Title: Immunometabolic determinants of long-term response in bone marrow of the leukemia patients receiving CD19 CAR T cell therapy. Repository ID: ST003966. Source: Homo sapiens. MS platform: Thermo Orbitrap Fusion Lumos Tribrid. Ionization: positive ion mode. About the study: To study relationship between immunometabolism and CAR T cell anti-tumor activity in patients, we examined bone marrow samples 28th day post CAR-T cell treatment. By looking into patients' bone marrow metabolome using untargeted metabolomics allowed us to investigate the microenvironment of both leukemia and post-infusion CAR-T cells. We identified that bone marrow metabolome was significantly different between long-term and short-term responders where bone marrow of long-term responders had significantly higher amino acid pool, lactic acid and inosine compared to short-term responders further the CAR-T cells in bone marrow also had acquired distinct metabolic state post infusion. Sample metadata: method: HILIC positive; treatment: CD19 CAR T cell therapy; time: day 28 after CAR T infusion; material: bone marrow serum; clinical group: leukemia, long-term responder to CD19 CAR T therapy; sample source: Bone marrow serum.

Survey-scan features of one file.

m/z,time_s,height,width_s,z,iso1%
112.0757,83,5.9e5,100,-,-
489.3569,83,5.8e5,4,-,-
427.1666,83,4.9e5,13,-,-
461.3259,83,4.5e5,5,-,-
413.3417,83,4.4e5,4,-,-
404.3604,83,4.2e5,7,-,-
451.3417,83,4.1e5,6,-,-
405.3000,83,4.0e5,3,-,-
427.3207,83,3.8e5,3,-,-
104.9923,83,3.8e5,4,-,-
349.3099,83,2.9e5,4,-,-
589.4448,83,2.8e5,4,-,-
508.3584,83,2.7e5,4,-,-
496.4074,83,2.6e5,8,-,-
552.4254,83,2.6e5,3,-,-
275.2005,83,2.5e5,4,-,-
117.0699,83,2.4e5,5,-,-
139.0754,83,2.1e5,6,-,-
549.4508,83,7.9e5,6,-,-
532.3689,83,5.4e5,4,-,-
166.0975,83,5.1e5,9,-,-
128.1069,83,4.9e5,15,-,-
485.4000,83,4.0e5,7,-,-
507.3665,83,3.7e5,15,-,-
511.3985,83,3.1e5,3,-,-
111.0804,83,2.3e5,9,-,-
379.2841,84,1.8e6,4,1,22
430.3009,84,1.3e6,3,-,-
556.4567,84,9.0e5,5,-,-
520.4075,84,8.2e5,6,-,-
483.3674,84,5.9e5,5,-,-
203.0620,84,5.7e5,23,-,-
405.3363,84,5.7e5,5,-,-
352.3210,84,5.6e5,17,-,-
123.0804,84,5.0e5,16,-,-
296.1206,84,4.7e5,3,-,-
441.3575,84,4.2e5,6,-,-
147.0804,84,4.0e5,18,-,-
97.0648,84,3.7e5,15,-,-
361.2735,84,3.7e5,2,-,-
423.3472,84,3.6e5,4,-,-
494.3917,84,3.5e5,8,-,-
251.1850,84,3.3e5,9,-,-
195.1378,84,3.2e5,15,-,-
345.2786,84,3.0e5,6,-,-
86.0600,84,2.4e5,6,-,-
114.0913,84,1.4e6,15,-,-
537.4144,84,1.0e6,8,1,38
561.4123,84,6.0e5,3,-,-
107.0855,84,4.8e5,8,-,-
346.2222,84,4.7e5,8,-,-
375.3618,84,4.3e5,3,-,-
407.3521,84,3.7e5,4,-,-
248.1283,84,3.5e5,22,-,-
247.0882,84,3.3e5,10,-,-
317.2475,84,2.5e5,7,-,-
435.3107,84,2.3e5,7,-,-
377.2680,84,2.3e5,3,-,-
523.4343,85,1.8e6,5,1,42
107.0491,85,1.6e6,5,-,-
315.1340,85,1.5e6,6,-,-
474.3268,85,1.3e6,2,-,-
392.2279,85,1.2e6,4,-,-
311.2064,85,9.2e5,3,-,-
541.4455,85,8.6e5,5,1,35
391.1669,85,4.5e5,2,-,-
221.1537,85,4.4e5,10,-,-
99.0804,85,4.3e5,5,-,-
576.3952,85,4.3e5,2,-,-
292.1181,85,3.7e5,6,-,-
545.3774,85,3.6e5,3,-,-
347.2942,85,3.4e5,7,-,-
169.1222,85,3.1e5,6,-,-
277.1545,85,3.1e5,7,-,-
574.3982,85,2.6e5,2,-,-
505.3517,85,2.2e5,7,-,-
89.0597,85,2.0e5,18,-,-
270.0543,86,8.2e5,2,-,-
487.3989,86,7.6e5,3,-,-
291.1374,86,5.4e5,5,-,-
509.3826,86,5.3e5,7,-,-
311.2217,86,4.6e5,7,-,-
425.3625,86,4.4e5,2,-,-
563.4285,86,4.3e5,8,-,-
399.3261,86,4.2e5,6,-,-
328.1097,86,3.7e5,16,-,-
209.1383,86,3.0e5,4,-,-
153.1274,86,2.9e5,3,-,-
409.2948,86,2.8e5,5,-,-
397.1832,86,2.8e5,3,-,-
243.1129,86,7.8e5,3,-,-
416.2281,86,6.8e5,3,-,-
134.0599,86,3.5e5,4,-,-
295.1372,86,2.6e5,28,-,-
263.1497,86,2.1e5,7,-,-
785.5867,86,1.8e5,6,-,-
284.1155,87,1.7e6,3,-,-
416.2853,87,1.7e6,2,-,-
132.0444,87,9.9e5,5,-,-
80.0494,87,8.5e5,12,-,-
158.0600,87,8.3e5,5,-,-
127.0884,87,5.6e5,5,-,-
597.2705,87,4.2e5,2,-,-
330.2637,87,4.0e5,15,-,-
551.3936,87,3.3e5,9,-,-
172.1097,87,3.1e5,3,-,-
562.3790,87,2.7e5,2,-,-
218.1543,87,2.3e5,17,-,-
198.1488,87,2.3e5,6,-,-
253.1646,87,1.3e6,3,-,-
313.1547,87,5.2e5,5,-,-
498.3786,87,4.2e5,10,-,-
509.3470,87,3.1e5,5,-,-
172.1332,87,2.3e5,11,-,-
97.0397,87,2.0e5,5,-,-
219.0765,88,1.0e6,14,-,-
460.3115,88,6.5e5,2,-,-
79.0416,88,5.4e5,11,-,-
481.3508,88,4.9e5,10,-,-
141.1022,88,3.0e5,5,-,-
96.0808,88,3.0e5,5,-,-
267.1425,88,2.4e5,31,-,-
74.0964,88,1.8e6,24,-,-
156.1131,88,5.9e5,29,-,-
459.3678,88,3.2e5,3,-,-
248.1027,88,2.2e5,5,-,-
229.1992,88,2.1e5,6,-,-
268.9986,88,2.0e5,6,-,-
458.3140,88,2.0e5,3,-,-
120.0807,88,2.0e5,20,-,-
153.1386,88,1.8e5,13,-,-
461.2071,88,1.6e5,3,-,-
138.0550,89,8.1e5,3,-,-
124.0757,89,6.1e5,7,-,-
314.2175,89,5.7e5,4,-,-
297.1909,89,5.2e5,5,-,-
504.3375,89,3.4e5,3,-,-
153.0784,89,3.0e5,3,-,-
152.0705,89,2.6e5,9,-,-
156.1383,89,2.1e5,7,-,-
363.1801,89,1.6e5,3,-,-
131.0684,90,2.0e5,20,-,-
283.0791,90,1.7e5,7,-,-
244.1908,90,1.0e6,7,1,25
267.0833,90,1.7e5,13,-,-
118.0862,91,4.4e5,16,-,-
109.0760,91,1.8e5,6,-,-
74.0964,91,1.8e6,3,-,-
358.2434,91,6.0e5,4,-,-
79.0212,91,4.2e5,9,-,-
264.1428,91,3.7e5,3,-,-
485.3829,91,3.0e5,9,-,-
106.0862,91,2.2e5,16,-,-
732.5532,91,2.1e5,6,-,-
286.0978,91,1.7e5,5,-,-
148.0393,92,7.3e5,5,-,-
548.3695,92,2.3e5,15,-,-
272.1501,92,1.9e5,8,-,-
184.0604,92,1.6e5,4,-,-
367.2374,92,1.6e5,4,-,-
195.1226,92,1.7e6,58,1,11
338.1578,92,2.8e5,20,-,-
388.2540,92,2.1e5,8,-,-
448.3501,92,1.8e5,5,-,-
214.1800,92,1.6e5,8,-,-
217.1047,93,3.8e5,5,-,-
402.2697,93,3.4e5,6,-,-
120.0444,93,2.6e5,31,-,-
191.0703,93,2.5e5,21,-,-
232.9985,93,2.0e5,9,-,-
360.2378,93,1.9e5,9,-,-
249.1850,94,1.4e6,9,-,-
138.0913,94,7.3e5,12,-,-
582.2452,94,9.8e5,5,-,-
675.5429,94,7.3e5,20,-,-
347.1601,94,4.1e5,6,-,-
289.1295,94,3.2e5,7,-,-
296.1205,94,2.9e5,20,-,-
267.1952,94,2.8e5,17,-,-
729.5901,94,2.4e5,21,-,-
485.2575,94,2.2e5,9,-,-
482.4050,94,2.1e5,6,-,-
491.2827,94,1.5e5,13,-,-
256.1756,95,3.7e5,6,-,-
547.2184,95,3.4e5,12,-,-
291.1809,95,2.8e5,6,-,-
785.5858,95,1.8e5,6,-,-
377.2169,95,1.8e5,6,-,-
239.1488,95,1.7e6,6,1,10
181.0721,95,1.2e6,4,-,-
102.1277,95,1.1e6,28,-,-
354.0718,95,1.0e6,4,-,-
219.0958,95,8.0e5,12,-,-
151.0965,95,6.2e5,17,-,-
205.1335,95,2.9e5,9,-,-
261.1310,95,2.7e5,4,-,-
250.1884,95,2.4e5,8,-,-
276.1955,95,2.3e5,8,-,-
301.0897,95,2.3e5,10,-,-
130.0862,95,2.1e5,12,-,-
